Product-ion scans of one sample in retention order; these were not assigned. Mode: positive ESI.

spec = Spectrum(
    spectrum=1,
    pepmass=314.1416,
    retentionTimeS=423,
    data=[
    (83.0895, 7),
    (105.0353, 13),
    (149.0573, 7),
    (174.9934, 12),
    (239.1293, 34),
    (245.1463, 7),
    (249.0773, 6),
    (257.1460, 31),
    (258.1458, 6),
    (269.0782, 11),
    (273.1147, 10),
    (275.1530, 100),
    (275.2165, 6),
    (276.1581, 21),
    (291.1234, 12),
    (293.1631, 93),
    (309.1377, 9),
    (311.1738, 13)
]
)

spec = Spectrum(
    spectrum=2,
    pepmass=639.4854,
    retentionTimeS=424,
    data=[
    (151.9769, 4),
    (240.1347, 4),
    (257.1414, 16),
    (264.2685, 5),
    (275.1526, 100),
    (276.1516, 12),
    (293.1638, 34),
    (311.1739, 13),
    (316.1804, 5),
    (378.9076, 4),
    (407.1074, 4),
    (475.3249, 12),
    (493.2095, 4),
    (501.2964, 4),
    (513.2903, 4),
    (523.0952, 4),
    (604.2045, 4),
    (623.3950, 4)
]
)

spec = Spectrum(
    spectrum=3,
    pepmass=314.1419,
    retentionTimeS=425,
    data=[
    (121.0658, 6),
    (141.1345, 6),
    (151.0205, 7),
    (151.1447, 6),
    (165.0325, 6),
    (168.9803, 8),
    (215.0326, 7),
    (233.1133, 6),
    (257.1429, 22),
    (269.0865, 8),
    (271.0947, 13),
    (275.1541, 100),
    (276.1654, 12),
    (277.1850, 7),
    (292.1273, 9),
    (293.1623, 59),
    (309.1296, 6),
    (311.1854, 8)
]
)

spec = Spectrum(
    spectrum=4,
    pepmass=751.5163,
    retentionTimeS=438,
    data=[
    (104.1021, 5),
    (172.1892, 5),
    (199.0586, 5),
    (329.0699, 5),
    (399.0015, 4),
    (408.8941, 6),
    (409.1906, 4),
    (471.1512, 5),
    (610.6284, 6),
    (620.1261, 5),
    (659.2559, 4),
    (673.9528, 4),
    (711.9344, 7),
    (713.6686, 4),
    (715.0078, 5),
    (716.9747, 4),
    (749.9391, 4),
    (751.5167, 100)
]
)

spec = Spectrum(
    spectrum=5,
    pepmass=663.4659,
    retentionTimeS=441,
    data=[
    (181.0352, 3),
    (182.1617, 4),
    (204.0741, 5),
    (236.9201, 3),
    (335.0783, 3),
    (433.0862, 4),
    (455.1215, 3),
    (464.9612, 3),
    (467.1540, 3),
    (478.0418, 4),
    (521.0483, 3),
    (530.9767, 3),
    (542.8458, 5),
    (547.1880, 3),
    (581.0706, 5),
    (605.0269, 4),
    (636.9587, 3),
    (663.4634, 100)
]
)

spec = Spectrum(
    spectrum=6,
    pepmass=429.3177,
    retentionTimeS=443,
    data=[
    (107.0856, 2),
    (123.1143, 3),
    (167.0236, 4),
    (188.9294, 3),
    (192.0361, 3),
    (207.0517, 2),
    (236.1413, 3),
    (240.9208, 2),
    (245.1664, 2),
    (258.1308, 2),
    (275.9941, 3),
    (316.9046, 3),
    (337.6576, 3),
    (346.8849, 2),
    (357.2307, 3),
    (369.9470, 2),
    (373.2364, 3),
    (429.3195, 100)
]
)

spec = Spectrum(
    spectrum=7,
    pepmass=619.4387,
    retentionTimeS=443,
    data=[
    (204.9743, 3),
    (272.9383, 3),
    (291.9410, 4),
    (309.9493, 3),
    (311.9501, 4),
    (329.9722, 3),
    (331.9588, 4),
    (351.9569, 4),
    (393.9803, 8),
    (413.9754, 9),
    (415.9689, 10),
    (455.9868, 13),
    (457.9792, 5),
    (475.9921, 8),
    (477.9946, 15),
    (540.0058, 37),
    (558.0175, 17),
    (619.4412, 100)
]
)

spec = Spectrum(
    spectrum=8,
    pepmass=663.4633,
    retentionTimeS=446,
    data=[
    (133.9848, 1),
    (199.9730, 1),
    (241.1674, 1),
    (278.9962, 1),
    (318.9897, 1),
    (344.8452, 1),
    (376.8758, 1),
    (409.9399, 1),
    (437.9627, 1),
    (484.8792, 1),
    (528.9819, 1),
    (532.2330, 1),
    (560.9711, 1),
    (645.0790, 1),
    (663.4666, 100)
]
)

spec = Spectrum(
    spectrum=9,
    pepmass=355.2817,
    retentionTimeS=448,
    data=[
    (109.0996, 7),
    (165.0144, 8),
    (178.9673, 7),
    (199.0312, 6),
    (203.0096, 7),
    (220.9437, 7),
    (268.9815, 10),
    (301.1732, 11),
    (337.2103, 9),
    (353.1906, 8),
    (355.2814, 100)
]
)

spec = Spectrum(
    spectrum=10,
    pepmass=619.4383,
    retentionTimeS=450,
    data=[
    (269.9295, 2),
    (287.9516, 2),
    (310.9343, 1),
    (349.9623, 2),
    (351.9579, 1),
    (373.9627, 2),
    (393.9658, 3),
    (415.9699, 2),
    (455.9798, 4),
    (457.9805, 2),
    (475.9895, 4),
    (477.9882, 6),
    (478.9858, 2),
    (540.0089, 12),
    (541.0064, 4),
    (558.0106, 4),
    (560.0294, 1),
    (619.4365, 100)
]
)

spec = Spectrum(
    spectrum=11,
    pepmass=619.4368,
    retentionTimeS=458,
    data=[
    (288.9353, 3),
    (290.0086, 3),
    (291.2332, 3),
    (310.0086, 3),
    (331.9507, 5),
    (333.9463, 5),
    (351.9608, 4),
    (352.9449, 7),
    (393.9707, 15),
    (395.9685, 4),
    (413.9790, 3),
    (415.9781, 4),
    (455.9937, 6),
    (476.0003, 8),
    (477.9868, 14),
    (540.0079, 46),
    (558.0154, 15),
    (619.4384, 100)
]
)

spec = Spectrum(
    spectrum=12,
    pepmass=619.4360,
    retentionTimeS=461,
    data=[
    (269.9343, 4),
    (331.9531, 5),
    (349.9632, 6),
    (351.9545, 7),
    (373.9561, 5),
    (393.9715, 12),
    (411.9810, 6),
    (413.9739, 5),
    (415.9715, 12),
    (455.9867, 13),
    (457.9835, 5),
    (475.9916, 15),
    (477.9907, 15),
    (540.0029, 36),
    (541.0117, 9),
    (558.0186, 19),
    (559.0208, 4),
    (619.4373, 100)
]
)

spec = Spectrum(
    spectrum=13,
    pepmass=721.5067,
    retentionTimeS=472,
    data=[
    (89.0591, 7),
    (147.0818, 7),
    (184.0693, 10),
    (269.0640, 6),
    (277.0279, 5),
    (279.0282, 5),
    (377.0835, 5),
    (474.9533, 5),
    (524.8470, 5),
    (545.0759, 5),
    (579.1481, 5),
    (579.5218, 5),
    (659.3162, 5),
    (719.4901, 6),
    (721.5069, 100)
]
)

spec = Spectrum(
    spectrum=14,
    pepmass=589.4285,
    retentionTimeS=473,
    data=[
    (154.0947, 4),
    (161.0237, 5),
    (211.1366, 4),
    (227.8766, 4),
    (241.0261, 5),
    (250.0888, 4),
    (252.2715, 5),
    (308.1111, 4),
    (340.9695, 4),
    (362.8041, 5),
    (401.2390, 5),
    (405.1169, 4),
    (427.8387, 4),
    (438.1401, 5),
    (456.7609, 5),
    (586.4336, 4),
    (587.3589, 4),
    (589.4329, 100)
]
)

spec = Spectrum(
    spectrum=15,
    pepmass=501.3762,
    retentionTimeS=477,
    data=[
    (102.9717, 3),
    (141.0150, 4),
    (151.9411, 4),
    (333.1919, 5),
    (351.0617, 4),
    (367.1955, 4),
    (368.2087, 4),
    (394.0912, 4),
    (403.7910, 4),
    (449.1902, 4),
    (485.9970, 3),
    (501.3741, 100)
]
)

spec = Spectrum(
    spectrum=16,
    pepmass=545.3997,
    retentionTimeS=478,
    data=[
    (115.0486, 2),
    (137.0948, 2),
    (162.9959, 2),
    (193.1196, 1),
    (261.1057, 2),
    (301.9292, 2),
    (331.2113, 2),
    (441.1774, 2),
    (466.3013, 2),
    (528.5060, 3),
    (543.7250, 1),
    (545.4024, 100)
]
)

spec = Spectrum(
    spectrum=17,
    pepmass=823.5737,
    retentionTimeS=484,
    data=[
    (184.0704, 6),
    (195.0166, 2),
    (223.9701, 2),
    (271.9940, 2),
    (293.9978, 2),
    (319.2662, 3),
    (327.0515, 2),
    (337.1047, 3),
    (359.1714, 2),
    (420.8964, 2),
    (466.3996, 2),
    (513.2153, 2),
    (778.6208, 3),
    (823.5772, 100)
]
)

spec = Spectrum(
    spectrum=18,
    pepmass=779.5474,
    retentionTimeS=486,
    data=[
    (184.0725, 6),
    (291.2301, 1),
    (337.0495, 1),
    (349.2155, 1),
    (373.0645, 1),
    (389.3026, 1),
    (409.8885, 1),
    (410.0524, 1),
    (426.0380, 2),
    (475.3445, 1),
    (722.5776, 1),
    (779.5471, 100)
]
)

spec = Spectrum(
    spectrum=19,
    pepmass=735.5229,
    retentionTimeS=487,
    data=[
    (155.0103, 1),
    (174.9926, 1),
    (183.2077, 1),
    (184.0746, 11),
    (185.0761, 2),
    (210.0263, 1),
    (231.0528, 1),
    (245.1901, 1),
    (269.9428, 1),
    (317.3707, 1),
    (355.2404, 1),
    (531.2572, 1),
    (605.3862, 1),
    (663.9116, 1),
    (725.6948, 1),
    (732.0080, 1),
    (735.5221, 100)
]
)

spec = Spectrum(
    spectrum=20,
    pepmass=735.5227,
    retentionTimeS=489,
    data=[
    (125.1330, 1),
    (134.0885, 1),
    (173.1173, 1),
    (184.0739, 19),
    (185.0719, 2),
    (185.1798, 1),
    (283.1734, 1),
    (361.2362, 1),
    (383.1700, 1),
    (407.0880, 1),
    (489.1223, 1),
    (505.8397, 1),
    (577.8562, 1),
    (592.1924, 1),
    (669.2583, 1),
    (696.1760, 1),
    (733.5116, 1),
    (735.5234, 100)
]
)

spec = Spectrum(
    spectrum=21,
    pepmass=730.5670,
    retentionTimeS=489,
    data=[
    (97.0684, 7),
    (104.1194, 8),
    (125.0051, 9),
    (127.1654, 6),
    (133.0829, 18),
    (177.1093, 18),
    (183.2179, 9),
    (184.0735, 100),
    (185.0791, 12),
    (202.0383, 7),
    (227.2333, 17),
    (315.2872, 9),
    (334.1648, 6),
    (337.2749, 13),
    (339.2879, 10),
    (429.1605, 7),
    (591.5835, 7),
    (730.5762, 17)
]
)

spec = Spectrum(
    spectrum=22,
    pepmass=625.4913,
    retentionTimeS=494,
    data=[
    (129.0928, 2),
    (206.9683, 2),
    (289.9559, 3),
    (298.0343, 2),
    (331.9479, 3),
    (393.9672, 4),
    (394.9668, 2),
    (456.9924, 3),
    (475.9945, 3),
    (477.9914, 6),
    (540.0095, 19),
    (541.0043, 10),
    (558.0208, 4),
    (559.0250, 5),
    (622.0273, 100),
    (623.0327, 53),
    (623.3715, 2)
]
)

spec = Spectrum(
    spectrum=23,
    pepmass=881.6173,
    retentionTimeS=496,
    data=[
    (89.0614, 3),
    (90.9683, 2),
    (125.0567, 2),
    (177.1113, 2),
    (182.9945, 2),
    (183.2091, 2),
    (302.2901, 2),
    (364.9327, 2),
    (384.3149, 2),
    (389.4042, 2),
    (503.3151, 2),
    (601.1961, 2),
    (603.5222, 2),
    (605.5493, 2),
    (653.0191, 2),
    (723.5186, 2),
    (879.5943, 2),
    (881.6188, 100)
]
)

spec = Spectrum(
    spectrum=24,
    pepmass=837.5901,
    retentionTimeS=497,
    data=[
    (125.0035, 1),
    (135.1003, 1),
    (145.0884, 1),
    (146.9836, 1),
    (184.0720, 2),
    (185.0891, 1),
    (499.8535, 1),
    (577.5167, 1),
    (651.5215, 1),
    (652.5881, 2),
    (653.5411, 2),
    (776.5897, 1),
    (777.6002, 1),
    (778.5999, 1),
    (779.6235, 1),
    (835.5891, 1),
    (835.6497, 1),
    (837.5905, 100)
]
)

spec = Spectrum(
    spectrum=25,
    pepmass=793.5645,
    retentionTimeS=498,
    data=[
    (121.0981, 1),
    (127.1108, 1),
    (133.1233, 1),
    (184.0745, 2),
    (185.0767, 1),
    (320.0333, 1),
    (339.2943, 1),
    (519.2640, 1),
    (605.5546, 3),
    (606.5560, 2),
    (790.6067, 1),
    (790.8464, 1),
    (791.6137, 1),
    (793.5648, 100)
]
)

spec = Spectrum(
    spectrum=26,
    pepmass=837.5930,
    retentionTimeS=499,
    data=[
    (96.9304, 2),
    (146.9837, 2),
    (183.2115, 1),
    (184.0716, 2),
    (261.0131, 1),
    (365.1004, 2),
    (464.8429, 1),
    (651.5356, 1),
    (652.5489, 2),
    (652.6072, 3),
    (654.6169, 2),
    (655.6171, 1),
    (656.5839, 1),
    (776.5882, 2),
    (777.6154, 2),
    (778.5984, 2),
    (835.6738, 2),
    (837.5916, 100)
]
)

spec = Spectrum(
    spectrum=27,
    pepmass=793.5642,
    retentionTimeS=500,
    data=[
    (184.0747, 3),
    (185.0790, 1),
    (186.0026, 1),
    (186.0764, 1),
    (292.2409, 1),
    (413.7205, 1),
    (605.5552, 2),
    (606.5542, 1),
    (607.5477, 1),
    (639.9103, 1),
    (793.5656, 100)
]
)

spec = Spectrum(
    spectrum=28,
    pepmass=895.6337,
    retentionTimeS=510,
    data=[
    (178.1126, 1),
    (213.0252, 1),
    (271.2635, 2),
    (322.2473, 1),
    (368.9854, 1),
    (373.0103, 1),
    (441.2786, 1),
    (497.1590, 1),
    (563.7934, 1),
    (599.4844, 1),
    (654.6268, 1),
    (778.6149, 1),
    (821.6741, 1),
    (835.6782, 1),
    (851.5998, 1),
    (891.6760, 1),
    (893.6193, 1),
    (895.6337, 100)
]
)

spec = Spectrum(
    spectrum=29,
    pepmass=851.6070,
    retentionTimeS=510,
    data=[
    (89.0612, 1),
    (91.0647, 1),
    (103.0773, 1),
    (170.9174, 1),
    (197.0824, 1),
    (201.0842, 1),
    (209.1194, 1),
    (227.2413, 1),
    (276.1725, 1),
    (301.9237, 1),
    (323.8073, 1),
    (518.3188, 1),
    (519.2524, 1),
    (556.2354, 1),
    (615.4349, 1),
    (791.6299, 1),
    (849.5943, 1),
    (851.6074, 100)
]
)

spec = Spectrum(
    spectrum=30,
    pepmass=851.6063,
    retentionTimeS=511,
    data=[
    (82.9452, 1),
    (130.0925, 1),
    (146.9836, 1),
    (173.1202, 1),
    (178.1187, 1),
    (184.0690, 1),
    (184.8867, 1),
    (280.1895, 1),
    (289.2069, 1),
    (314.0308, 1),
    (350.1696, 1),
    (422.2861, 1),
    (592.0156, 1),
    (603.3822, 1),
    (604.5262, 1),
    (743.8306, 1),
    (849.5810, 1),
    (851.6100, 100)
]
)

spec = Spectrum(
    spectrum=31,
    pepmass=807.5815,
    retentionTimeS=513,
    data=[
    (124.9993, 1),
    (146.9848, 1),
    (179.1643, 1),
    (184.0750, 6),
    (207.9967, 1),
    (625.5828, 1),
    (626.5944, 1),
    (750.5764, 1),
    (807.5811, 100)
]
)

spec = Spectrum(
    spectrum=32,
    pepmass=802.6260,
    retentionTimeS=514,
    data=[
    (73.0665, 5),
    (117.0903, 7),
    (131.1026, 5),
    (133.0865, 14),
    (177.1143, 18),
    (183.2122, 14),
    (184.0745, 100),
    (185.0751, 6),
    (204.0866, 6),
    (221.1364, 8),
    (227.2118, 6),
    (227.2414, 5),
    (271.2599, 9),
    (315.2847, 9),
    (353.2143, 4),
    (530.2828, 4),
    (611.4748, 6),
    (802.6265, 15)
]
)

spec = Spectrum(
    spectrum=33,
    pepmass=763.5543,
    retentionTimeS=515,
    data=[
    (177.1095, 1),
    (183.2120, 1),
    (184.0734, 37),
    (185.0763, 4),
    (763.5540, 100)
]
)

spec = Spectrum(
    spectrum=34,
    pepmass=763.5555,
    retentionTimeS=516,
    data=[
    (86.0958, 1),
    (125.0005, 1),
    (184.0734, 20),
    (185.0756, 1),
    (186.0763, 1),
    (760.5806, 1),
    (761.5994, 1),
    (763.5546, 100)
]
)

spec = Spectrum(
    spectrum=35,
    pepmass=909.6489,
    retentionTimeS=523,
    data=[
    (104.1103, 2),
    (161.1155, 2),
    (177.1139, 3),
    (184.2070, 2),
    (201.1193, 2),
    (206.0614, 1),
    (283.0199, 3),
    (288.0688, 2),
    (305.9785, 8),
    (313.9672, 2),
    (365.1107, 2),
    (603.5448, 1),
    (606.5526, 2),
    (671.2568, 1),
    (781.5828, 1),
    (863.0443, 2),
    (907.6312, 3),
    (909.6497, 100)
]
)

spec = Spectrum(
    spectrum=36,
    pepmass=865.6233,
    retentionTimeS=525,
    data=[
    (97.1069, 1),
    (99.1129, 1),
    (133.0873, 1),
    (184.2169, 2),
    (219.1231, 1),
    (268.2730, 1),
    (272.2718, 1),
    (306.0072, 1),
    (318.9172, 1),
    (429.4814, 1),
    (603.5324, 4),
    (604.5089, 1),
    (605.5518, 3),
    (613.5868, 1),
    (666.4915, 1),
    (740.5248, 1),
    (861.6885, 1),
    (865.6237, 100)
]
)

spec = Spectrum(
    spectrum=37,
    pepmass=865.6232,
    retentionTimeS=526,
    data=[
    (95.0889, 1),
    (147.1244, 1),
    (221.1387, 1),
    (243.1315, 1),
    (456.8426, 1),
    (603.5410, 2),
    (604.5692, 1),
    (605.5424, 1),
    (626.5078, 1),
    (629.6699, 1),
    (661.5858, 1),
    (802.6696, 1),
    (809.6431, 1),
    (811.6612, 1),
    (830.4374, 1),
    (861.6773, 1),
    (862.6876, 1),
    (865.6244, 100)
]
)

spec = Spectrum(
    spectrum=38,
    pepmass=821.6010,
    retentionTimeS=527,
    data=[
    (104.1070, 1),
    (117.0957, 1),
    (180.1087, 1),
    (184.0753, 7),
    (185.0813, 2),
    (185.1044, 1),
    (222.1424, 1),
    (305.9800, 1),
    (371.9077, 1),
    (465.3566, 1),
    (515.3544, 1),
    (603.4126, 1),
    (634.6005, 1),
    (726.9986, 1),
    (788.4298, 1),
    (795.3782, 1),
    (818.6626, 1),
    (821.6004, 100)
]
)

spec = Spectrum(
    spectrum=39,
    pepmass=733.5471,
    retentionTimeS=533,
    data=[
    (184.0749, 53),
    (185.0746, 3),
    (339.2992, 2),
    (343.2797, 1),
    (530.9083, 1),
    (731.6110, 1),
    (733.5482, 100)
]
)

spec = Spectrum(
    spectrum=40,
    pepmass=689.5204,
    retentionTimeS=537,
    data=[
    (175.1337, 1),
    (178.1187, 1),
    (184.0279, 1),
    (184.0755, 2),
    (197.1377, 1),
    (264.2723, 1),
    (447.9453, 1),
    (459.9773, 1),
    (470.7603, 1),
    (490.8452, 1),
    (505.3415, 1),
    (622.0227, 1),
    (685.9734, 1),
    (686.9996, 1),
    (689.5187, 100)
]
)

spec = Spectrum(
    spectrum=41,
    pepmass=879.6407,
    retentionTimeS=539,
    data=[
    (160.9087, 1),
    (169.1974, 1),
    (214.2360, 1),
    (265.1671, 1),
    (283.9986, 2),
    (305.9845, 12),
    (479.1008, 1),
    (504.3379, 1),
    (578.5142, 2),
    (603.5361, 1),
    (605.5786, 1),
    (648.6234, 1),
    (681.0983, 1),
    (715.7157, 1),
    (721.6953, 1),
    (775.5544, 1),
    (782.6269, 1),
    (879.6382, 100)
]
)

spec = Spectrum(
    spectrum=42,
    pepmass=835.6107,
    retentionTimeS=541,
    data=[
    (109.1036, 2),
    (184.0792, 6),
    (207.9956, 2),
    (236.2408, 2),
    (264.2704, 4),
    (265.2776, 2),
    (282.2924, 2),
    (341.2972, 1),
    (492.4831, 4),
    (551.4998, 2),
    (651.5409, 6),
    (652.5413, 2),
    (652.5877, 3),
    (653.5587, 2),
    (654.6127, 3),
    (778.6080, 2),
    (832.5126, 1),
    (835.6149, 100)
]
)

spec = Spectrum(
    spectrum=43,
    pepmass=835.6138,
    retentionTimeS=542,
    data=[
    (93.0690, 1),
    (176.1373, 1),
    (184.0759, 8),
    (264.2646, 4),
    (341.3112, 2),
    (385.2715, 1),
    (462.4688, 1),
    (490.0614, 2),
    (492.4816, 2),
    (493.4836, 1),
    (651.5363, 5),
    (652.5376, 2),
    (652.6078, 2),
    (653.5850, 1),
    (653.6793, 1),
    (732.5408, 1),
    (776.5944, 1),
    (835.6152, 100)
]
)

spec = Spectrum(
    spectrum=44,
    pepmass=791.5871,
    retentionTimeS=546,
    data=[
    (111.0838, 3),
    (153.1279, 2),
    (175.1397, 2),
    (184.0743, 88),
    (185.0773, 15),
    (186.0821, 4),
    (263.2424, 3),
    (337.2762, 4),
    (341.2983, 2),
    (354.2958, 2),
    (421.2779, 2),
    (603.5335, 24),
    (604.5377, 16),
    (605.5435, 9),
    (606.5425, 2),
    (788.6493, 2),
    (791.5887, 100)
]
)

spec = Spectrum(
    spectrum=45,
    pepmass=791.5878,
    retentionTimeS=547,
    data=[
    (133.0850, 2),
    (184.0739, 100),
    (185.0781, 12),
    (186.0812, 5),
    (341.3051, 4),
    (350.2735, 2),
    (351.2701, 3),
    (603.5368, 25),
    (604.5441, 14),
    (605.5518, 14),
    (606.5583, 7),
    (607.5666, 3),
    (651.5243, 3),
    (788.6123, 2),
    (791.5866, 93)
]
)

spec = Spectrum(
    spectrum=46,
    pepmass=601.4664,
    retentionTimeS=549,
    data=[
    (109.0971, 2),
    (117.0966, 2),
    (255.2541, 2),
    (266.1771, 2),
    (282.0549, 2),
    (302.1651, 2),
    (305.0925, 2),
    (351.7677, 2),
    (389.2780, 2),
    (505.3284, 2),
    (531.1558, 2),
    (534.7009, 2),
    (596.5316, 3),
    (598.4114, 3),
    (601.4678, 100)
]
)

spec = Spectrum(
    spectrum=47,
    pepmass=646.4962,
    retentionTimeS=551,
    data=[
    (115.9774, 3),
    (131.1100, 4),
    (203.0081, 3),
    (232.8898, 3),
    (239.0945, 3),
    (240.1523, 4),
    (244.0493, 3),
    (274.1806, 4),
    (299.1976, 3),
    (310.3090, 3),
    (355.2699, 3),
    (412.8615, 3),
    (491.1681, 3),
    (504.3586, 3),
    (576.3980, 3),
    (643.9740, 3),
    (644.5455, 5),
    (646.4971, 100)
]
)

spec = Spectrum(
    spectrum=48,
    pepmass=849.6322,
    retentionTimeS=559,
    data=[
    (89.0592, 2),
    (104.1073, 2),
    (122.0568, 2),
    (184.0767, 3),
    (261.1661, 2),
    (284.0083, 6),
    (303.9841, 2),
    (305.9887, 3),
    (344.0259, 2),
    (403.1529, 2),
    (501.1555, 2),
    (511.1591, 2),
    (551.5137, 3),
    (562.2855, 2),
    (786.4537, 2),
    (805.8972, 2),
    (808.0245, 2),
    (849.6279, 100)
]
)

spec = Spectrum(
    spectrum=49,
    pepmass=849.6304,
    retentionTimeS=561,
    data=[
    (184.0777, 4),
    (284.0003, 3),
    (284.8240, 3),
    (299.0641, 3),
    (303.8301, 4),
    (303.9888, 4),
    (305.9804, 5),
    (342.7686, 3),
    (361.2819, 3),
    (383.1829, 3),
    (411.3529, 4),
    (603.7291, 4),
    (605.5570, 3),
    (651.4323, 3),
    (781.5677, 4),
    (846.7155, 4),
    (847.6180, 4),
    (849.6315, 100)
]
)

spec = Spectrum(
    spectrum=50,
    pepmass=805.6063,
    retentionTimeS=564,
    data=[
    (109.1028, 2),
    (111.1245, 3),
    (184.0741, 23),
    (185.0765, 4),
    (245.2268, 2),
    (255.8633, 2),
    (275.1564, 2),
    (418.3344, 2),
    (507.2056, 3),
    (593.3795, 2),
    (600.5025, 3),
    (601.5339, 2),
    (603.5444, 2),
    (663.4720, 2),
    (750.5988, 2),
    (802.1462, 2),
    (803.4793, 2),
    (805.5996, 100)
]
)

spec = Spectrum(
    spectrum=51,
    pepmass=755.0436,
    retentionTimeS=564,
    data=[
    (157.1094, 5),
    (177.1160, 5),
    (184.0746, 100),
    (233.1763, 5),
    (235.1698, 5),
    (361.2765, 10),
    (362.2752, 9),
    (389.2585, 7),
    (390.3151, 6),
    (447.2935, 13),
    (448.3024, 5),
    (505.3409, 16),
    (563.3712, 13),
    (570.5236, 11),
    (621.4241, 6),
    (679.4667, 11),
    (680.4733, 5),
    (694.5122, 11)
]
)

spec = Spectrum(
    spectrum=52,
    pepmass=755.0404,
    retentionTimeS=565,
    data=[
    (146.9796, 7),
    (157.1209, 9),
    (175.1333, 8),
    (184.0748, 100),
    (233.1805, 7),
    (291.2213, 9),
    (361.2758, 7),
    (389.2530, 10),
    (392.2827, 7),
    (447.3022, 14),
    (505.3321, 17),
    (563.3947, 7),
    (570.5188, 8),
    (572.5401, 7),
    (679.4575, 11),
    (680.4658, 8),
    (694.5210, 6),
    (737.5110, 11)
]
)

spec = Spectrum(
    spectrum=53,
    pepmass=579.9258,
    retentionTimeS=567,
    data=[
    (117.0950, 52),
    (165.1730, 48),
    (181.1939, 43),
    (189.1218, 48),
    (289.1612, 100),
    (331.2130, 54),
    (333.1928, 69),
    (365.1784, 46),
    (377.2151, 83),
    (389.2820, 50),
    (436.9302, 45),
    (469.2319, 46),
    (471.3309, 47),
    (505.3232, 45),
    (506.3579, 95),
    (507.2743, 66),
    (521.4136, 49),
    (574.5507, 72)
]
)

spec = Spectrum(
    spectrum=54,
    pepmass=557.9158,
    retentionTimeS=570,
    data=[
    (160.0373, 36),
    (175.1293, 37),
    (184.0719, 72),
    (184.8823, 32),
    (200.0305, 35),
    (233.1770, 36),
    (257.1432, 31),
    (273.1786, 36),
    (289.1609, 100),
    (337.0675, 32),
    (359.2007, 59),
    (375.2580, 33),
    (444.3377, 36),
    (467.3055, 31),
    (476.2891, 32),
    (505.1951, 36),
    (505.3350, 64)
]
)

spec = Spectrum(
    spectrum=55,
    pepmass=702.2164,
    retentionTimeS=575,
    data=[
    (184.0742, 45),
    (223.0641, 49),
    (224.0648, 12),
    (225.0428, 20),
    (281.0518, 16),
    (282.0515, 12),
    (285.0094, 35),
    (297.0845, 18),
    (299.0657, 31),
    (339.2909, 12),
    (355.0720, 100),
    (356.0711, 28),
    (357.0693, 22),
    (359.0287, 38),
    (371.1017, 17),
    (373.0971, 19),
    (429.0942, 28),
    (699.4830, 15)
]
)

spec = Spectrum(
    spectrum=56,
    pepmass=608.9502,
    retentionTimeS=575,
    data=[
    (85.1131, 30),
    (117.0954, 63),
    (151.9877, 30),
    (169.1969, 46),
    (199.2144, 32),
    (284.1158, 30),
    (293.1924, 30),
    (331.2155, 31),
    (333.1973, 54),
    (334.1989, 35),
    (347.2133, 47),
    (375.2097, 40),
    (377.2166, 100),
    (445.2836, 39),
    (505.3394, 41),
    (539.6587, 30),
    (563.3684, 36),
    (605.3864, 32)
]
)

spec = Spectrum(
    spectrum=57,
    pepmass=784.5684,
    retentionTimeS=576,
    data=[
    (115.0783, 2),
    (117.0912, 3),
    (175.1308, 4),
    (184.0744, 100),
    (185.0782, 4),
    (309.2303, 3),
    (331.2085, 4),
    (389.2527, 6),
    (447.2917, 6),
    (505.3510, 4),
    (561.3602, 3),
    (563.3780, 12),
    (564.3774, 3),
    (603.5358, 4),
    (619.4053, 3),
    (621.4211, 4),
    (679.4589, 5),
    (737.5079, 2)
]
)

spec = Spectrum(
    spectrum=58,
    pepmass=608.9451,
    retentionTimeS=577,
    data=[
    (89.0577, 49),
    (115.0771, 49),
    (117.0886, 61),
    (221.1383, 75),
    (264.2026, 52),
    (276.1462, 63),
    (289.1614, 51),
    (317.1959, 58),
    (333.1881, 100),
    (335.7124, 58),
    (339.1119, 50),
    (377.2105, 84),
    (417.9200, 49),
    (505.3435, 74),
    (562.3953, 53),
    (563.3810, 56),
    (576.4077, 50),
    (599.9369, 58)
]
)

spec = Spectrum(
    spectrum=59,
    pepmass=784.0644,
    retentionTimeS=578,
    data=[
    (116.0779, 3),
    (117.0948, 3),
    (157.1248, 4),
    (175.1310, 5),
    (184.0738, 100),
    (255.1603, 3),
    (389.2534, 7),
    (445.2743, 4),
    (447.2913, 5),
    (448.2945, 3),
    (505.3355, 10),
    (506.3380, 5),
    (563.3748, 6),
    (564.3855, 3),
    (603.5336, 3),
    (621.4301, 6),
    (679.4616, 5),
    (737.4999, 6)
]
)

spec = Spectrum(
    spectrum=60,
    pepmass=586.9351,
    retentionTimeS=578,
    data=[
    (117.0906, 28),
    (177.1139, 42),
    (233.0036, 24),
    (271.9563, 24),
    (325.1837, 28),
    (329.1966, 23),
    (333.1893, 100),
    (334.1893, 40),
    (345.1945, 26),
    (389.2861, 26),
    (402.1989, 25),
    (424.2838, 30),
    (429.2884, 44),
    (506.3352, 51),
    (525.0378, 30),
    (563.3726, 40),
    (564.3815, 30),
    (575.4274, 25)
]
)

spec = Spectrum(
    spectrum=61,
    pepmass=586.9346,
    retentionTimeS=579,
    data=[
    (82.0744, 28),
    (127.1513, 28),
    (133.0854, 52),
    (177.1105, 32),
    (195.1086, 28),
    (228.1691, 31),
    (250.1894, 45),
    (257.2486, 31),
    (289.1677, 46),
    (301.1646, 34),
    (333.1871, 100),
    (377.2130, 33),
    (385.2507, 37),
    (405.2423, 28),
    (413.2779, 26),
    (417.2476, 56),
    (563.4053, 42),
    (564.3694, 45)
]
)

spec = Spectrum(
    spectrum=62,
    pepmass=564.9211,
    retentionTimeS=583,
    data=[
    (228.1112, 4),
    (245.2266, 3),
    (281.2962, 14),
    (282.2796, 98),
    (283.2836, 18),
    (299.3059, 14),
    (309.3297, 23),
    (310.3130, 100),
    (311.3170, 17),
    (327.3404, 34),
    (328.3402, 5),
    (329.1978, 4),
    (345.1865, 5),
    (347.2115, 4),
    (389.2507, 5),
    (505.3369, 5),
    (531.3826, 6),
    (563.3824, 9)
]
)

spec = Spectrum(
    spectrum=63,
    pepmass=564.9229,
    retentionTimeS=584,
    data=[
    (117.0933, 5),
    (133.0872, 4),
    (157.1279, 3),
    (221.1357, 4),
    (281.2997, 18),
    (282.2819, 100),
    (283.2871, 21),
    (289.1688, 7),
    (299.3062, 17),
    (300.3131, 4),
    (309.3329, 8),
    (310.3129, 75),
    (311.3100, 17),
    (327.3352, 17),
    (328.3338, 4),
    (446.0159, 3),
    (447.2982, 4),
    (563.3769, 8)
]
)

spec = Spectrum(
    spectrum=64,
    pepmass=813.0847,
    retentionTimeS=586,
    data=[
    (99.0818, 14),
    (115.0743, 15),
    (117.0906, 30),
    (157.1189, 17),
    (175.1342, 27),
    (184.0741, 100),
    (233.1754, 49),
    (255.1553, 11),
    (313.2041, 18),
    (331.2139, 12),
    (447.2916, 35),
    (505.3381, 45),
    (561.3520, 12),
    (563.3777, 37),
    (621.4281, 43),
    (679.4625, 38),
    (737.5017, 20),
    (795.5420, 39)
]
)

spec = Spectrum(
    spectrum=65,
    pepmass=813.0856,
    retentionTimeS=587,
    data=[
    (115.0753, 33),
    (117.0946, 49),
    (157.1221, 62),
    (175.1328, 36),
    (184.0752, 100),
    (233.1772, 25),
    (255.1570, 16),
    (331.2077, 24),
    (389.2494, 31),
    (447.2946, 70),
    (505.3435, 46),
    (563.3762, 46),
    (564.3699, 23),
    (621.4270, 47),
    (679.4560, 46),
    (737.5130, 35),
    (738.5040, 18),
    (795.5519, 27)
]
)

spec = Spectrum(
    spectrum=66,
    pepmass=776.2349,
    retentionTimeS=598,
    data=[
    (223.0640, 28),
    (225.0453, 19),
    (266.9984, 10),
    (281.0536, 11),
    (285.0121, 28),
    (297.0866, 10),
    (299.0629, 46),
    (300.0674, 21),
    (341.0209, 13),
    (355.0718, 100),
    (356.0713, 33),
    (357.0707, 13),
    (359.0301, 22),
    (360.0277, 13),
    (371.1039, 32),
    (372.1047, 11),
    (373.0929, 13),
    (429.0887, 27)
]
)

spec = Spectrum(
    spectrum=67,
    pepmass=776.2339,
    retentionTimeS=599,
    data=[
    (167.0561, 19),
    (223.0682, 31),
    (225.0441, 14),
    (281.0543, 17),
    (285.0122, 34),
    (297.0815, 11),
    (299.0631, 51),
    (300.0639, 24),
    (303.0208, 16),
    (341.0197, 16),
    (355.0728, 100),
    (356.0745, 38),
    (357.0605, 15),
    (359.0299, 64),
    (371.1061, 24),
    (372.1031, 12),
    (373.0894, 13),
    (429.0929, 25)
]
)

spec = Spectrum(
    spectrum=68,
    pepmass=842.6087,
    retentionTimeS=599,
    data=[
    (115.0767, 43),
    (117.0921, 80),
    (157.1213, 35),
    (175.1368, 63),
    (233.1745, 50),
    (291.2236, 47),
    (389.2512, 72),
    (390.2672, 33),
    (447.2944, 69),
    (505.3384, 100),
    (506.3455, 32),
    (563.3759, 82),
    (621.4181, 90),
    (679.4529, 45),
    (680.4539, 32),
    (737.5067, 38),
    (795.5473, 47),
    (796.5448, 27)
]
)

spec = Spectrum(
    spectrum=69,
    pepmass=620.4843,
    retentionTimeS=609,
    data=[
    (291.9455, 4),
    (311.9512, 4),
    (331.9580, 11),
    (333.9581, 4),
    (351.9662, 9),
    (373.9674, 5),
    (393.9738, 19),
    (395.9707, 5),
    (413.9773, 15),
    (415.9736, 6),
    (455.9880, 24),
    (457.9892, 6),
    (475.9941, 23),
    (477.9940, 32),
    (478.9849, 4),
    (540.0101, 100),
    (541.0151, 9),
    (558.0187, 39)
]
)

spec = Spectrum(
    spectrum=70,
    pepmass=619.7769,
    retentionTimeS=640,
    data=[
    (175.1324, 8),
    (189.9641, 8),
    (254.9287, 10),
    (289.9578, 8),
    (331.9564, 17),
    (351.9622, 9),
    (353.9569, 8),
    (373.9701, 7),
    (393.9743, 11),
    (415.9780, 20),
    (425.3199, 8),
    (455.9904, 11),
    (475.9918, 24),
    (477.9905, 39),
    (505.3369, 8),
    (540.0126, 100),
    (541.0189, 7),
    (558.0167, 30)
]
)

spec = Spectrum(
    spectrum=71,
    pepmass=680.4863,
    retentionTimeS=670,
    data=[
    (157.1288, 7),
    (175.1284, 7),
    (375.2347, 8),
    (383.1531, 12),
    (431.9906, 6),
    (439.2077, 23),
    (440.2076, 11),
    (460.3153, 8),
    (495.2672, 90),
    (496.2794, 38),
    (532.0882, 7),
    (551.3303, 100),
    (552.3341, 39),
    (607.3973, 85),
    (608.3970, 40),
    (663.4568, 55),
    (664.4545, 27),
    (665.4658, 12)
]
)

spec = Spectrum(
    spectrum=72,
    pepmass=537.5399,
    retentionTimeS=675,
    data=[
    (281.3002, 17),
    (282.2825, 100),
    (283.2860, 18),
    (284.2909, 3),
    (299.3096, 18),
    (300.3054, 2),
    (310.3111, 2)
]
)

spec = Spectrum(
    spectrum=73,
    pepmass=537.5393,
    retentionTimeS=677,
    data=[
    (254.2492, 4),
    (281.2975, 22),
    (282.2823, 100),
    (282.3294, 3),
    (283.2842, 25),
    (284.2827, 3),
    (299.3098, 14),
    (300.3137, 3),
    (310.3045, 2)
]
)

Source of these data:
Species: Homo sapiens
MS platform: maXis
Sample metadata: material: breast milk; method: positive ESI, C18 RP-UPLC, maXis Impact, 5 uL injection; extract: methanol-water (4:1); clinical group: healthy
Tags: breast milk, GNPS, SEED CMI
